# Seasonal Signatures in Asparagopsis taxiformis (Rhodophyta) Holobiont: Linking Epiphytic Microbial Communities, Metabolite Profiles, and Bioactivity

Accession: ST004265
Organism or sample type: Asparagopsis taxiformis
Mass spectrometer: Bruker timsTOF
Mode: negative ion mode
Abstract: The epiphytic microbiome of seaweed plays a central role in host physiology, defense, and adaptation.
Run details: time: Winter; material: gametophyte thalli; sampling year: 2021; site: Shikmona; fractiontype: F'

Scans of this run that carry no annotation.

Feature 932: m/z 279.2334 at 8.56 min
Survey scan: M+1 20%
MZ	RA [%]
279.2326	100

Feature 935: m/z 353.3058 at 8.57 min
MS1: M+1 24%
MZ	RA [%]
335.2937	6
353.3075	100

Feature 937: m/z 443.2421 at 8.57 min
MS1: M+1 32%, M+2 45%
MZ	RA [%]
365.1642	100

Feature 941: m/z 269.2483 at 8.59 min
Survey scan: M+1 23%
MZ	RA [%]
269.2493	100

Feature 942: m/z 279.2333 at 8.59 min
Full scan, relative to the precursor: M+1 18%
MZ	RA [%]
279.2330	100

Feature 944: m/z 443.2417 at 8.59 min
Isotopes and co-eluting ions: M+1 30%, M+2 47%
MZ	RA [%]
112.9875	59
365.1606	100
389.2549	51

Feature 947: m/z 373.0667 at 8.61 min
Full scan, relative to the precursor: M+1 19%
MZ	RA [%]
126.9052	29
373.0680	100

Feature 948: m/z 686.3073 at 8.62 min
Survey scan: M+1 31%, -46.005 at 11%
MZ	RA [%]
312.2919	100
641.5797	90

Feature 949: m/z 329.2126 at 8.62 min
MZ	RA [%]
311.2773	23
313.2577	31
329.2104	100

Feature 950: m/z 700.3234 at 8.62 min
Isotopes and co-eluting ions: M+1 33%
MZ	RA [%]
126.8431	23
126.9051	46
264.9962	23
293.1763	26
305.0023	24
312.2900	83
313.2967	28
405.0386	25
476.2755	20
496.2812	22
516.2803	22
641.5731	100
642.5745	58

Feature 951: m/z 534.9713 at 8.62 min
MZ	RA [%]
126.9047	100
473.3879	38
474.3883	24

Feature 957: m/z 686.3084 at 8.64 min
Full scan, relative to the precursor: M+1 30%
MZ	RA [%]
641.5685	100

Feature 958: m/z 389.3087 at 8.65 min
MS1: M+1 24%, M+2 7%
MZ	RA [%]
329.2871	100

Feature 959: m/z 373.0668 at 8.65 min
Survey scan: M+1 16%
MZ	RA [%]
126.9051	95
373.0675	100

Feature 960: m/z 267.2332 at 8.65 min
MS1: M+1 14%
MZ	RA [%]
267.2234	32
267.2345	100

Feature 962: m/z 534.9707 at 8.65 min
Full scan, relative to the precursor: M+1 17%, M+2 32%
MZ	RA [%]
126.9053	100
387.2748	7
473.3844	49
474.3884	14
475.3909	15
509.2285	7
533.3561	12

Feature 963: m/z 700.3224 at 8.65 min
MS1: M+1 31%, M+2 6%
MZ	RA [%]
264.9940	14
312.2914	100
313.2920	22
457.2727	14
476.2663	17
496.2833	30
521.2371	14
641.5488	21
641.5754	98
642.5692	30

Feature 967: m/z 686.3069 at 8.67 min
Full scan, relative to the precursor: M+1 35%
MZ	RA [%]
641.0178	74
641.5811	100

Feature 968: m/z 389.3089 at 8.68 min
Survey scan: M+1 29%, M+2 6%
MZ	RA [%]
330.2885	100

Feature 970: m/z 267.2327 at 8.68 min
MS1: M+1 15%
MZ	RA [%]
267.2344	100

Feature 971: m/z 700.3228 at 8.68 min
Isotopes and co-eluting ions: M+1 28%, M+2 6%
MZ	RA [%]
126.9048	22
264.9894	25
312.2888	100
313.2855	16
426.2809	14
476.2773	37
496.2840	23
540.2719	25
641.5779	83
642.5759	24

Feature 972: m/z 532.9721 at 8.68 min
MZ	RA [%]
126.9056	56
473.3825	100
474.3867	23

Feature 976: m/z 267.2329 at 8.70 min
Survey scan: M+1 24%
MZ	RA [%]
267.2321	100

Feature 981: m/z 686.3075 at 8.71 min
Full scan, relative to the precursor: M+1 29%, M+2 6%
MZ	RA [%]
312.2889	39
516.2884	40
641.5762	100

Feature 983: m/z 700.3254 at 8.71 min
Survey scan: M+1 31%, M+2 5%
MZ	RA [%]
126.9052	10
264.9910	16
305.0022	15
312.2899	100
313.2903	16
329.2272	11
456.2751	10
476.2754	15
496.2787	13
540.2738	16
553.2855	10
641.5716	64
642.5686	27
642.5882	12

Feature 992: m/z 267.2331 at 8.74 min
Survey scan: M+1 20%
MZ	RA [%]
206.1603	18
267.2338	100

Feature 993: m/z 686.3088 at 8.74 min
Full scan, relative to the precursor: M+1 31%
MZ	RA [%]
312.2905	76
641.5743	100

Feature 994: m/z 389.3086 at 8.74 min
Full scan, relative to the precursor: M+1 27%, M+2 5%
MZ	RA [%]
329.2909	100

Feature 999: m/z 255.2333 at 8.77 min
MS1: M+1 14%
MZ	RA [%]
255.2332	100

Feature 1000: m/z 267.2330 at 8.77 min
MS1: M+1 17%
MZ	RA [%]
267.2234	13
267.2341	100

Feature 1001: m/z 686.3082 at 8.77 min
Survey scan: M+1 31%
MZ	RA [%]
126.9050	100
331.2766	32
641.5698	94

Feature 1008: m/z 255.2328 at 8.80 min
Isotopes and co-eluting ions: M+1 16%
MZ	RA [%]
255.2332	100

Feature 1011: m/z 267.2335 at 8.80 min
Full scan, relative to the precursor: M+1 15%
MZ	RA [%]
267.2305	100

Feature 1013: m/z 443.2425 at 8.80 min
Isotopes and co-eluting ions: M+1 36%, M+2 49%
MZ	RA [%]
112.9833	100

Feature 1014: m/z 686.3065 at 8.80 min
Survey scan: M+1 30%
MZ	RA [%]
126.9042	100
641.5706	56

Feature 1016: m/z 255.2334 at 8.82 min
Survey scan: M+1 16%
MZ	RA [%]
255.2336	100

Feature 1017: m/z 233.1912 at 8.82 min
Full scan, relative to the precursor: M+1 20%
MZ	RA [%]
150.3315	7
203.1455	9
233.1917	100

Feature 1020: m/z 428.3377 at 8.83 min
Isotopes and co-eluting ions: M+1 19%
MZ	RA [%]
363.1844	100

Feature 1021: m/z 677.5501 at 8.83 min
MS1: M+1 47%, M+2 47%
MZ	RA [%]
126.9037	100
152.9403	51
174.0429	51

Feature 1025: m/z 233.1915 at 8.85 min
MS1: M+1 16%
MZ	RA [%]
154.9440	14
233.1918	100

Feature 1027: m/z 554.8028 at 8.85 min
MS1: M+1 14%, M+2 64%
MZ	RA [%]
161.1008	100
456.2690	95

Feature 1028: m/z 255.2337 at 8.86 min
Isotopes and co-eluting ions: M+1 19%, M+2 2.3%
MZ	RA [%]
255.2340	100

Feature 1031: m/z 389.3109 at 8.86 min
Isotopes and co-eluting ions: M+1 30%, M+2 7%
MZ	RA [%]
329.2880	100

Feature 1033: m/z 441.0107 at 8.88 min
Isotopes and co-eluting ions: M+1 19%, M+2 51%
MZ	RA [%]
425.1303	100

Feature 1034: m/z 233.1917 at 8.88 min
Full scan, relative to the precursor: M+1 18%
MZ	RA [%]
202.9907	16
233.1918	100

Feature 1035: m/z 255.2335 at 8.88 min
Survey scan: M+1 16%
MZ	RA [%]
255.2332	100

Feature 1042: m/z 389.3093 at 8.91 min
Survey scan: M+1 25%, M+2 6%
MZ	RA [%]
329.3019	100

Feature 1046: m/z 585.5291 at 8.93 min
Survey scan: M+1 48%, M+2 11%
MZ	RA [%]
255.2337	100
256.2365	14

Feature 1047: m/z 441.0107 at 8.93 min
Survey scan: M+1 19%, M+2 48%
MZ	RA [%]
191.9088	100
200.8393	92
283.0248	98

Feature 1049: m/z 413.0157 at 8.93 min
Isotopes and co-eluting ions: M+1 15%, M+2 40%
MZ	RA [%]
183.1742	100
411.2513	87

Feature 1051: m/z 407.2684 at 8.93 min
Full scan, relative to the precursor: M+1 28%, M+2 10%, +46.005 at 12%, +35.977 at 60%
MZ	RA [%]
152.9700	7
389.2548	100
390.2569	21
391.2462	6
407.2658	33

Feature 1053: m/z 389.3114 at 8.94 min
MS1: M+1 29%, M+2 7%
MZ	RA [%]
329.2901	100

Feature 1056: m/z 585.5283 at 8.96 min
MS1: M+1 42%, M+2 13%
MZ	RA [%]
255.2331	100
256.2368	15

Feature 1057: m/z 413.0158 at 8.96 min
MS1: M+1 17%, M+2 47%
MZ	RA [%]
126.9056	75
369.2800	96
413.0116	100

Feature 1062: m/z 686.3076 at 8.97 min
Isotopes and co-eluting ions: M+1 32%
MZ	RA [%]
312.2900	52
641.5704	100
642.5757	69

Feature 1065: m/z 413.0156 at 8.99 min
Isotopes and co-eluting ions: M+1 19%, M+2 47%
MZ	RA [%]
349.2527	100
367.2419	80

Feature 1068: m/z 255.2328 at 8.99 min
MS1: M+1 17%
MZ	RA [%]
237.2178	2
255.2330	100

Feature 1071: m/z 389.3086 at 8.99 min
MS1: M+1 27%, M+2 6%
MZ	RA [%]
329.2879	100
331.2791	72

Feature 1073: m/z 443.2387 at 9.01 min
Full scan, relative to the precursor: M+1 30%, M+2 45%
MZ	RA [%]
365.1655	100

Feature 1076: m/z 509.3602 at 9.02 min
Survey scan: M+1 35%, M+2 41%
MZ	RA [%]
126.9061	100
